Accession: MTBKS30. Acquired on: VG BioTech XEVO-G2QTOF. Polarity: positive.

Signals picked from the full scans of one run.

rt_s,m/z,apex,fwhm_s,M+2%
751,88.076,1.5e2,6,-
751,251.188,2.6e2,6,-
751,235.134,2.0e2,5,-
751,111.092,2.0e2,6,-
751,349.175,2.0e2,7,-
751,237.152,1.6e2,5,-
751,293.205,1.5e2,4,-
751,557.100,1.4e2,6,-
751,370.400,1.4e2,8,-
751,383.186,1.3e2,5,-
751,311.221,1.2e2,4,-
752,233.075,1.8e2,7,-
752,413.169,1.6e2,4,-
752,191.959,1.6e2,4,-
752,141.959,1.5e2,20,-
752,182.189,2.8e2,9,-
752,79.020,2.7e2,13,-
752,281.249,2.0e2,4,-
752,537.171,1.8e2,3,-
752,136.020,1.7e2,7,-
752,252.216,1.4e2,6,-
753,284.327,1.9e2,3,-
753,142.122,1.3e2,5,-
754,79.022,2.5e2,12,-
754,142.098,1.7e2,3,-
754,279.228,1.3e2,3,-
755,536.168,2.7e2,9,-
755,102.074,1.7e2,11,-
755,86.080,1.7e2,8,-
755,59.061,1.1e2,5,-
755,351.192,2.8e2,6,-
755,289.146,2.4e2,5,-
755,519.295,1.8e2,8,-
755,141.140,1.7e2,5,-
755,273.170,1.4e2,5,-
756,347.186,2.0e2,6,-
756,277.993,1.8e2,10,-
756,242.290,1.5e2,6,-
757,279.095,3.8e2,5,-
757,335.200,1.8e2,5,-
757,149.023,1.7e2,7,-
757,116.107,1.5e2,9,-
757,517.297,1.4e2,7,-
757,110.020,3.8e2,5,-
757,103.956,2.2e2,6,-
757,509.230,1.8e2,4,-
757,235.171,1.3e2,3,-
759,112.086,4.0e2,8,-
759,100.112,2.4e2,4,-
759,721.489,1.6e2,7,-
759,363.159,1.3e2,5,-
759,103.132,3.2e2,3,-
759,189.963,1.8e2,7,-
759,237.148,1.7e2,6,-
760,178.946,2.3e2,11,-
760,273.166,2.5e2,3,-
760,309.220,2.2e2,1,-
760,187.122,1.4e2,7,-
760,129.069,1.2e2,5,-
761,187.126,2.6e2,6,-
761,236.145,3.4e2,4,-
761,391.290,2.0e2,9,-
761,60.044,1.3e2,12,-
761,335.205,1.2e2,4,-
762,151.097,2.2e2,2,-
762,391.283,2.0e2,3,-
762,349.180,1.9e2,3,-
762,237.168,1.3e2,4,-
762,251.185,4.0e2,7,-
762,112.088,4.0e2,10,-
762,189.960,2.4e2,7,-
762,793.251,1.6e2,9,-
763,281.250,1.2e2,4,-
763,114.093,1.5e2,5,-
763,365.170,1.4e2,4,-
764,129.066,1.6e2,4,-
764,158.153,1.2e2,4,-
765,279.232,1.6e2,4,-
765,252.217,1.6e2,11,-
765,347.183,1.5e2,6,-
767,238.963,1.5e2,6,-
769,203.971,2.5e2,4,-
769,257.921,1.9e2,6,-
769,100.956,1.5e2,4,-
770,252.459,2.4e2,2,-
770,114.018,3.4e2,3,-
770,160.985,3.2e2,8,-
770,174.957,2.7e2,9,-
770,289.976,1.4e2,4,-
770,180.968,1.3e2,5,-
771,224.991,3.1e2,5,-
771,191.480,1.5e2,3,-
771,91.010,1.2e2,4,-
772,127.972,2.9e2,8,-
772,243.879,1.9e2,8,-
772,151.006,1.8e2,4,-
772,355.933,1.2e2,4,-
773,108.961,3.6e2,7,-
773,125.965,2.9e2,9,-
773,200.970,2.1e2,8,-
773,193.011,1.4e2,9,-
773,170.963,1.3e2,5,-
773,141.981,3.5e2,3,-
773,130.492,3.1e2,6,-
773,127.968,2.6e2,8,-
773,143.039,2.3e2,5,-
773,151.977,2.2e2,6,-
773,181.976,1.8e2,8,-
773,168.998,1.6e2,9,-
773,128.969,1.1e2,6,-
774,102.012,2.7e2,7,-
774,172.958,2.6e2,7,-
774,124.956,1.8e2,9,-
774,202.949,1.6e2,5,-
776,258.906,2.1e2,5,-
776,151.981,1.9e2,7,-
776,214.895,1.7e2,4,-
776,258.887,3.0e2,6,-
776,167.983,1.5e2,5,-
777,146.980,2.3e2,7,-
777,274.860,2.3e2,5,-
777,96.960,1.3e2,8,-
777,315.882,1.2e2,6,-
777,239.892,1.2e2,6,-
778,280.914,2.6e2,4,-
778,174.958,1.9e2,4,-
778,117.957,1.6e2,8,-
778,168.967,1.3e2,5,-
779,181.982,3.3e2,9,-
779,111.982,2.7e2,3,-
779,137.988,2.4e2,13,-
779,196.996,1.5e2,7,-
779,152.993,1.4e2,14,-
780,170.969,2.4e2,9,-
780,283.918,2.3e2,5,-
780,114.971,1.9e2,8,-
780,153.008,1.3e2,13,-
781,109.022,3.8e2,10,-
781,114.963,2.0e2,8,-
782,180.990,3.2e2,10,-
782,181.977,2.7e2,6,-
782,111.969,2.0e2,11,-
782,234.944,2.0e2,6,-
784,111.984,3.6e2,18,-
784,303.891,1.7e2,10,-
784,183.990,3.4e2,6,-
784,276.896,1.8e2,17,-
784,111.965,1.8e2,10,-
785,147.971,3.3e2,9,-
785,172.956,2.9e2,14,-
785,149.931,1.5e2,5,-
785,236.943,1.5e2,14,-
785,170.978,1.4e2,8,-
785,90.008,1.3e2,19,-
785,155.972,1.3e2,13,-
785,117.937,1.2e2,6,-
785,184.968,1.2e2,7,-
786,242.428,1.5e2,8,-
786,142.993,1.3e2,8,-
786,187.958,1.3e2,3,-
787,126.955,1.4e2,16,-
787,131.931,1.2e2,10,-
788,114.972,2.1e2,10,-
788,193.929,2.0e2,8,-
788,200.975,2.0e2,9,-
788,287.891,1.8e2,9,-
788,102.016,1.2e2,13,-
789,195.991,3.2e2,6,-
789,200.996,1.8e2,8,-
789,117.933,1.7e2,8,-
789,219.927,1.6e2,14,-
789,147.934,1.4e2,8,-
789,170.000,1.3e2,12,-
789,142.955,2.6e2,9,-
789,112.954,2.4e2,8,-
789,275.887,2.3e2,15,-
789,303.884,1.4e2,7,-
791,258.893,2.4e2,13,-
791,208.944,2.3e2,23,-
791,275.896,1.5e2,7,-
792,159.971,3.5e2,16,-
792,201.956,1.2e2,4,-
792,110.525,1.2e2,9,-
793,183.985,2.5e2,6,-
793,114.967,2.2e2,3,-
793,147.968,1.7e2,7,-
793,131.965,1.5e2,9,-
794,97.965,2.1e2,4,-
795,128.972,3.2e2,6,-
795,259.896,1.8e2,4,-
795,188.955,1.3e2,3,-
795,161.968,1.3e2,2,-
796,276.893,1.9e2,9,-
796,118.946,1.6e2,7,-
796,142.989,1.5e2,2,-
796,165.980,1.2e2,6,-
797,114.970,2.2e2,5,-
797,184.961,1.8e2,10,-
797,112.021,1.6e2,7,-
797,130.005,1.4e2,5,-
797,246.859,1.4e2,6,-
797,149.927,1.3e2,3,-
797,140.959,1.2e2,8,-
797,182.959,2.5e2,7,-
797,147.930,2.2e2,6,-
797,110.521,2.0e2,4,-
797,172.956,1.2e2,10,-
799,149.931,2.2e2,5,-
799,187.959,2.0e2,13,-
799,236.939,1.9e2,5,-
799,129.955,1.7e2,3,-
799,275.881,1.6e2,10,-
799,303.875,1.5e2,7,-
799,143.040,1.2e2,7,-
800,89.505,2.5e2,8,-
800,202.950,2.6e2,13,-
800,126.958,1.3e2,14,-
801,186.982,2.6e2,6,-
802,146.937,1.9e2,3,-
802,112.957,1.9e2,11,-
802,141.983,1.3e2,2,-
802,146.959,1.2e2,4,-
803,183.987,3.2e2,7,-
803,242.986,1.1e2,3,-
804,130.008,1.5e2,4,-
805,241.883,2.5e2,8,-
805,186.984,2.4e2,7,-
805,161.970,2.2e2,7,-
805,303.883,2.0e2,7,-
807,140.993,1.7e2,8,-
807,172.976,1.5e2,5,-
807,153.124,1.3e2,8,-
807,183.963,1.2e2,7,-
808,178.946,1.7e2,6,-
808,164.949,1.3e2,5,-
808,148.979,1.2e2,14,-
808,186.977,1.5e2,7,-
808,263.868,1.4e2,6,-
809,161.967,3.7e2,2,-
809,160.969,1.3e2,3,-
809,182.963,3.9e2,13,-
810,258.887,3.9e2,30,-
810,180.990,1.4e2,3,-
810,129.952,1.1e2,9,-
810,146.938,3.0e2,3,-
810,156.968,2.4e2,15,-
810,408.790,1.1e2,9,-
811,158.004,2.7e2,7,-
811,145.935,2.3e2,4,-
811,136.957,1.8e2,3,-
811,111.968,1.5e2,3,-
811,182.961,3.0e2,15,-
811,171.994,3.0e2,4,-
811,110.019,1.8e2,2,-
811,126.972,1.3e2,3,-
811,128.971,1.2e2,3,-
812,133.951,1.4e2,7,-
813,187.963,1.8e2,8,-
813,183.988,1.3e2,5,-
813,116.947,1.5e2,6,-
813,137.962,1.2e2,11,-
814,154.966,3.0e2,9,-
814,131.972,1.5e2,12,-
814,111.020,1.3e2,5,-
814,276.898,1.2e2,5,-
816,114.970,2.0e2,7,-
816,145.954,3.9e2,14,-
816,119.943,1.3e2,8,-
816,131.930,1.3e2,15,-
816,99.970,1.2e2,8,-
817,158.002,1.9e2,7,-
817,241.888,2.0e2,9,-
817,126.956,1.2e2,16,-
818,275.888,1.8e2,3,-
819,172.977,1.8e2,9,-
819,133.948,1.3e2,3,-
819,171.990,1.2e2,4,-
819,128.975,1.2e2,4,-
819,186.979,1.2e2,5,-
819,184.964,1.3e2,7,-
820,241.884,2.5e2,9,-
820,264.869,1.5e2,6,-
820,157.971,1.2e2,6,-
821,116.949,2.2e2,3,-
821,263.864,2.2e2,8,-
821,131.965,1.3e2,9,-
824,161.970,2.7e2,11,-
824,182.959,2.7e2,13,-
824,100.933,2.2e2,7,-
824,158.006,1.9e2,4,-
824,112.955,1.4e2,6,-
824,242.888,1.3e2,5,-
825,74.953,1.3e2,5,-
825,184.982,2.7e2,4,-
825,140.996,2.6e2,3,-
825,259.891,1.2e2,4,-
826,258.887,2.7e2,5,-
826,89.940,2.4e2,3,-
826,147.931,2.0e2,2,-
826,116.948,1.8e2,3,-
826,263.860,1.6e2,5,-
826,116.945,1.3e2,6,-
827,235.875,1.8e2,8,-
827,186.982,1.3e2,3,-
827,133.951,1.5e2,10,-
827,131.973,1.3e2,2,-
828,96.958,1.3e2,5,-
828,114.962,1.6e2,2,-
828,223.066,1.3e2,3,-
829,172.975,1.3e2,5,-
829,187.965,1.4e2,6,-
829,156.969,1.2e2,3,-
829,158.003,1.5e2,7,-
830,246.863,2.8e2,4,-
830,126.972,1.3e2,3,-
832,145.926,2.6e2,3,-
832,133.947,1.5e2,4,-
832,156.966,2.2e2,3,-
832,195.948,1.7e2,4,-
832,140.994,1.5e2,5,-
833,117.930,2.5e2,5,-
833,158.000,1.4e2,5,-
833,167.954,1.2e2,2,-
833,213.919,1.1e2,4,-
833,164.950,3.0e2,5,-
833,187.960,2.5e2,9,-
833,161.970,2.4e2,8,-
833,136.959,1.8e2,5,-
833,114.970,1.5e2,7,-
833,154.991,1.4e2,3,-
833,149.936,1.1e2,6,-
834,263.860,2.2e2,2,-
834,130.006,1.7e2,4,-
834,287.890,1.5e2,8,-
834,531.800,1.3e2,5,-
834,246.867,2.0e2,5,-
835,126.971,1.3e2,4,-
836,133.947,1.2e2,6,-
837,100.932,2.8e2,15,-
837,154.987,1.6e2,4,-
837,131.928,1.2e2,3,-
837,241.882,2.0e2,7,-
838,182.964,1.6e2,6,-
838,276.894,1.1e2,8,-
838,147.934,1.2e2,7,-
841,263.862,2.5e2,4,-
841,158.003,2.0e2,1,-
841,187.960,2.3e2,12,-
841,172.978,1.9e2,6,-
841,150.951,1.8e2,1,-
841,154.969,1.8e2,4,-
841,241.885,1.5e2,6,-
841,111.970,1.6e2,3,-
841,119.944,1.5e2,5,-
842,156.967,2.6e2,5,-
842,223.943,1.4e2,5,-
843,258.883,2.6e2,21,-
843,97.971,2.2e2,2,-
843,74.952,1.2e2,4,-
844,180.945,1.5e2,3,-
844,161.967,2.4e2,6,-
844,116.945,1.4e2,10,-
844,131.976,1.2e2,5,-
845,182.961,2.8e2,8,-
845,187.965,2.1e2,4,-
845,89.942,1.2e2,3,-
845,147.932,1.2e2,2,-
845,145.954,2.3e2,10,-
845,241.883,1.4e2,5,-
845,114.974,1.2e2,7,-
846,182.965,1.8e2,9,-
846,235.868,1.6e2,7,-
847,158.004,2.0e2,20,-
847,531.799,1.6e2,5,-
847,149.930,1.4e2,5,-
847,258.889,1.3e2,6,-
847,154.989,1.2e2,4,-
849,186.981,1.3e2,4,-
849,133.948,1.1e2,3,-
849,140.993,1.2e2,4,-
849,153.125,1.2e2,3,-
849,276.906,1.1e2,4,-
850,171.992,2.1e2,7,-
850,167.955,1.3e2,6,-
850,180.944,1.2e2,3,-
850,147.930,1.4e2,3,-
850,531.809,1.2e2,2,-
850,99.967,1.2e2,2,-
851,131.929,1.2e2,3,-
851,96.960,2.6e2,4,-
851,263.865,1.4e2,3,-
851,137.962,1.1e2,7,-
852,191.932,1.4e2,3,-
852,241.884,1.4e2,2,-
852,130.006,1.4e2,3,-
853,235.872,1.5e2,10,-
853,126.953,1.1e2,7,-
854,187.965,1.5e2,8,-
854,96.963,1.4e2,3,-
854,531.798,1.5e2,4,-
